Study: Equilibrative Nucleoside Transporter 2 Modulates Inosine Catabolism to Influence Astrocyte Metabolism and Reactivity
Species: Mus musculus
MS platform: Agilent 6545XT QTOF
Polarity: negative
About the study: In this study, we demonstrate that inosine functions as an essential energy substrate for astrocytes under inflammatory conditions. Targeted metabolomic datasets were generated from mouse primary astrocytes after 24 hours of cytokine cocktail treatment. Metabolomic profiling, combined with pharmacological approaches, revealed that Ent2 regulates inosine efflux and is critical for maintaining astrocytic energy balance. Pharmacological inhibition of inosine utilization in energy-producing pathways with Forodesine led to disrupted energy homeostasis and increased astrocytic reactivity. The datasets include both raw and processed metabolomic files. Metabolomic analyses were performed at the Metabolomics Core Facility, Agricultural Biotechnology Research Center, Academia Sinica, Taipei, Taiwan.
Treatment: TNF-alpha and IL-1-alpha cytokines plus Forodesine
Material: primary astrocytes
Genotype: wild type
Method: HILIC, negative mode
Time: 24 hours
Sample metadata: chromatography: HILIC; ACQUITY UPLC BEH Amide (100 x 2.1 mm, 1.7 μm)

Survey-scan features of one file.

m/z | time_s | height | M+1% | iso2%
175.0 | 188 | 2.7e2 | - | -
296.9 | 195 | 3.5e2 | - | -
646.8 | 196 | 3.6e2 | - | -
592.8 | 197 | 2.6e2 | - | -
953.7 | 197 | 3.3e2 | - | -
1120.6 | 197 | 3.2e2 | - | -
903.7 | 198 | 3.4e2 | 81 | -
1030.7 | 200 | 3.1e2 | - | -
1010.8 | 201 | 3.5e2 | 76 | -
1180.7 | 201 | 2.9e2 | - | -
989.8 | 205 | 3.2e2 | - | -
1238.7 | 205 | 2.5e2 | - | -
1059.7 | 206 | 3.3e2 | 86 | -
1011.8 | 207 | 2.9e2 | - | -
1255.7 | 210 | 3.0e2 | 122 | -
1207.7 | 210 | 2.6e2 | - | -
1187.7 | 210 | 3.6e2 | - | -
1060.7 | 210 | 2.5e2 | - | -
1305.7 | 211 | 2.6e2 | - | -
1332.7 | 212 | 3.4e2 | - | -
1238.7 | 212 | 3.1e2 | - | -
1157.7 | 213 | 3.2e2 | - | -
1206.7 | 213 | 3.1e2 | - | -
1108.7 | 213 | 2.6e2 | - | -
651.9 | 213 | 3.1e2 | - | -
1237.2 | 214 | 3.0e2 | - | -
1158.7 | 215 | 2.4e2 | - | -
1220.8 | 221 | 3.2e2 | - | -
1064.8 | 221 | 2.9e2 | - | -
490.9 | 221 | 2.8e2 | - | -
1122.8 | 222 | 3.5e2 | - | -
1099.0 | 224 | 3.1e2 | - | -
1026.0 | 225 | 3.2e2 | - | -
159.0 | 229 | 3.3e2 | - | -
205.0 | 230 | 2.7e2 | - | -
556.9 | 230 | 2.4e2 | - | -
580.9 | 231 | 3.4e2 | - | -
217.0 | 231 | 2.7e2 | - | -
318.9 | 232 | 2.8e2 | - | -
217.0 | 236 | 3.4e2 | - | -
